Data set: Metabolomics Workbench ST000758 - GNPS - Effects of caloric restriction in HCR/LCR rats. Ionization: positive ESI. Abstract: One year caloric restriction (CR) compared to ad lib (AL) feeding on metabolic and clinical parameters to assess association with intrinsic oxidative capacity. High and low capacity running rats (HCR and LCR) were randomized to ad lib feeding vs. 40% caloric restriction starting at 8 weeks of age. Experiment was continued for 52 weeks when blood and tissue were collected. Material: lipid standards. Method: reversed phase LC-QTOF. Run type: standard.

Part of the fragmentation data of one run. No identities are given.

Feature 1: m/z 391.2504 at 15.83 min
m/z (Th)  intensity
149.0233  100
167.0337  13
279.1589  7

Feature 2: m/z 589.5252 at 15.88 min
m/z (Th)  intensity
59.0625  45
102.1278  2
413.2645  23
413.2906  5
529.1594  16
529.2188  10
529.2620  5
589.5286  100

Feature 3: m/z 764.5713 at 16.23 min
m/z (Th)  intensity
102.1283  11
579.5330  39
764.5712  100

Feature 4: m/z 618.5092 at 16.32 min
m/z (Th)  intensity
88.1139  21
102.1271  4
228.2679  16
413.2635  9
577.3235  1
577.3419  4
618.5142  100

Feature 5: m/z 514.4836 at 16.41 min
m/z (Th)  intensity
88.1134  100
102.1292  8
230.9576  6
271.9604  5
402.0865  6
497.3429  4
514.4794  86

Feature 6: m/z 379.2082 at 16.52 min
m/z (Th)  intensity
149.0223  33
172.9433  14
196.9406  10
214.9536  100
232.9650  31
256.9630  18
257.0023  27
257.9684  10
258.9634  57
275.0143  19
276.9755  14
319.0079  9
337.0187  8
362.3074  9

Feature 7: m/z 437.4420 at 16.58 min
m/z (Th)  intensity
88.1128  56
149.0221  5
256.9647  100
274.9765  30
290.9790  9
316.9857  9
350.3394  10
377.2022  6
377.2495  7
420.3233  10
437.4457  35

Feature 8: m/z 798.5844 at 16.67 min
m/z (Th)  intensity
149.0230  20
167.0331  6
279.1587  10
391.2843  100
798.5916  12

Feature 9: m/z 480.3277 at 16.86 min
m/z (Th)  intensity
88.1132  100
89.1167  41
102.1286  5
223.0628  5
372.9716  5
378.0031  7
419.9472  6
435.9785  4
445.3657  7
463.1368  5
463.3772  11
480.3238  10

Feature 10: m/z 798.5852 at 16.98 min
m/z (Th)  intensity
149.0228  20
167.0336  8
279.1581  8
391.2842  100
798.5851  12

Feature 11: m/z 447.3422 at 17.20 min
m/z (Th)  intensity
102.1280  9
141.1663  8
149.0235  100
167.0340  21
282.9710  12
308.9980  8
327.0036  19
343.0285  8
365.1439  11
387.0322  24
387.2025  11
406.3136  14
430.2539  9
447.3453  97

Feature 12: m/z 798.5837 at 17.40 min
m/z (Th)  intensity
149.0229  20
167.0338  7
279.1586  9
391.2852  100
798.5930  13

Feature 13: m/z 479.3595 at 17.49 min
m/z (Th)  intensity
88.1131  100
89.1163  23

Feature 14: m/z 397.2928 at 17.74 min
m/z (Th)  intensity
88.1132  12
149.0222  40
150.0256  23
173.0419  17
216.9499  44
256.9641  100
274.9745  34
276.9370  31
285.1656  17
336.8936  12
336.9690  25
338.9689  36
379.2998  13
380.2125  29

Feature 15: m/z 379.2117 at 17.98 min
m/z (Th)  intensity
149.0233  16
154.9331  12
172.9416  14
196.9433  14
214.9529  100
232.9669  28
256.9654  22
256.9982  25
258.9677  21
274.9739  17
275.0102  19
276.9678  16
319.0007  13
319.1486  27

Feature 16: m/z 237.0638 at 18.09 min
m/z (Th)  intensity
56.9676  4
98.9763  100
116.9649  6
116.9843  15
158.9961  67
159.0335  26
160.9173  4
177.0055  12
177.0448  5
195.0325  13
219.0126  9
219.0522  10
219.0878  5

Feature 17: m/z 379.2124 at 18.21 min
m/z (Th)  intensity
149.0234  10
172.9421  14
196.9409  8
198.9610  10
214.9532  100
232.9644  29
256.9657  31
257.0011  9
258.9629  27
274.9738  8
275.0106  15
276.9550  7
319.0010  7
336.9927  4

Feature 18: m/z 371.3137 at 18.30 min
m/z (Th)  intensity
59.0629  36
129.0544  39
166.9515  28
194.9579  17
259.1915  18
268.2622  20
268.9753  73
269.0127  21
310.8861  35
311.0197  19
335.1828  37
354.3690  23
355.0702  20
371.3180  100

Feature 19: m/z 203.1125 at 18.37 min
m/z (Th)  intensity
82.9997  54
101.0089  100
105.0806  6
111.0055  8
119.0189  28
143.0183  26
143.0547  40
161.0280  8
161.0662  35
161.9681  10
186.1181  10
203.1152  22

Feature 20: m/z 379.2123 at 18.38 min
m/z (Th)  intensity
149.0226  11
154.9309  6
172.9420  10
196.9446  6
214.9541  100
232.9649  19
256.9637  27
256.9992  7
258.9453  12
258.9659  16
274.9760  9
275.0118  11
318.9400  6
318.9985  6
